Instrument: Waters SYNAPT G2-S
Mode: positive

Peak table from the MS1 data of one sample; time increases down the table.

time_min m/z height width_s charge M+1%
7.98 154.086 4.4e2 13 - -
8.00 223.118 1.7e3 4 - -
8.00 376.194 1.2e3 6 - -
8.00 430.168 7.8e2 7 - -
8.00 307.157 7.0e2 8 - -
8.00 267.107 5.3e2 3 - -
8.00 131.045 5.2e2 11 - -
8.00 100.039 3.9e2 11 - -
8.02 114.055 2.0e3 7 - -
8.02 160.060 1.9e3 6 - -
8.02 450.126 1.2e3 19 1 21
8.03 432.115 1.3e3 7 - -
8.03 140.034 8.7e2 6 - -
8.03 240.085 7.1e2 7 - -
8.03 758.217 6.1e2 26 - -
8.03 352.182 4.8e2 8 - -
8.03 355.073 4.7e2 8 - -
8.03 256.093 3.9e2 8 - -
8.05 195.112 8.4e2 7 - -
8.05 114.066 8.1e2 17 - -
8.05 491.080 7.6e2 3 - -
8.05 475.106 6.0e2 6 - -
8.05 488.081 4.0e2 20 - -
8.05 472.108 4.0e2 16 - -
8.07 165.054 1.8e3 5 - -
8.07 183.065 1.6e3 6 - -
8.07 304.151 1.1e3 8 - -
8.07 376.123 1.0e3 5 - -
8.07 323.159 7.1e2 6 - -
8.07 385.119 4.7e2 6 - -
8.07 397.051 4.5e2 9 - -
8.07 292.139 4.0e2 16 - -
8.10 144.065 9.7e2 7 - -
8.10 137.060 8.7e2 9 - -
8.10 192.101 6.3e2 7 - -
8.10 259.091 5.9e2 14 - -
8.10 242.102 5.6e2 20 - -
8.10 298.121 4.9e2 9 - -
8.10 381.078 4.8e2 7 - -
8.10 298.102 4.6e2 10 - -
8.10 292.133 4.4e2 12 - -
8.10 136.039 4.0e2 8 - -
8.10 299.131 4.0e2 12 - -
8.10 192.032 3.9e2 13 - -
8.11 283.128 2.2e3 7 1 17
8.11 655.274 1.4e3 6 1 36
8.11 623.121 1.0e3 5 - -
8.11 313.112 4.4e2 6 - -
8.13 166.086 1.1e3 7 - -
8.13 749.278 7.4e2 6 - -
8.13 370.134 6.9e2 7 - -
8.13 156.076 6.5e2 6 - -
8.13 337.174 3.8e2 15 - -
8.15 178.950 1.2e3 9 - -
8.15 320.169 9.6e2 8 1 24
8.15 457.109 8.7e2 5 - -
8.15 240.268 7.6e2 72 - -
8.15 346.112 5.4e2 5 - -
8.15 199.021 5.0e2 9 - -
8.15 296.156 4.3e2 10 - -
8.16 330.118 1.1e3 10 1 25
8.16 129.018 8.7e2 5 - -
8.16 292.102 7.0e2 23 - -
8.16 205.052 5.5e2 7 - -
8.16 296.160 5.3e2 6 - -
8.16 113.024 5.2e2 5 - -
8.16 222.078 4.9e2 6 - -
8.16 459.195 4.5e2 8 - -
8.16 214.995 4.4e2 5 - -
8.16 527.241 4.2e2 16 - -
8.16 379.113 4.0e2 9 - -
8.18 252.072 1.8e3 4 - -
8.18 329.046 1.1e3 6 - -
8.18 136.062 8.7e2 6 - -
8.18 253.154 6.4e2 36 - -
8.18 255.104 6.3e2 6 - -
8.18 112.076 5.9e2 4 - -
8.18 291.128 4.9e2 7 - -
8.18 275.068 4.4e2 10 - -
8.20 315.128 1.2e3 4 - -
8.20 232.117 9.0e2 5 - -
8.20 329.144 7.6e2 6 - -
8.20 244.165 5.8e2 11 - -
8.20 483.244 4.7e2 13 - -
8.22 365.103 5.4e2 14 - -
8.22 187.071 4.2e2 10 - -
8.23 159.076 1.8e3 5 - -
8.23 584.264 4.5e2 16 - -
8.25 212.054 1.4e3 4 - -
8.25 246.096 8.3e2 6 - -
8.25 709.249 4.9e2 5 - -
8.25 336.164 4.3e2 8 - -
8.27 453.232 2.1e3 6 1 26
8.27 305.302 1.6e3 84 - -
8.27 279.133 8.2e2 18 - -
8.27 243.097 7.6e2 23 - -
8.27 168.029 7.5e2 10 - -
8.27 150.019 6.4e2 13 - -
8.27 472.191 5.4e2 20 - -
8.28 226.071 1.2e3 5 - -
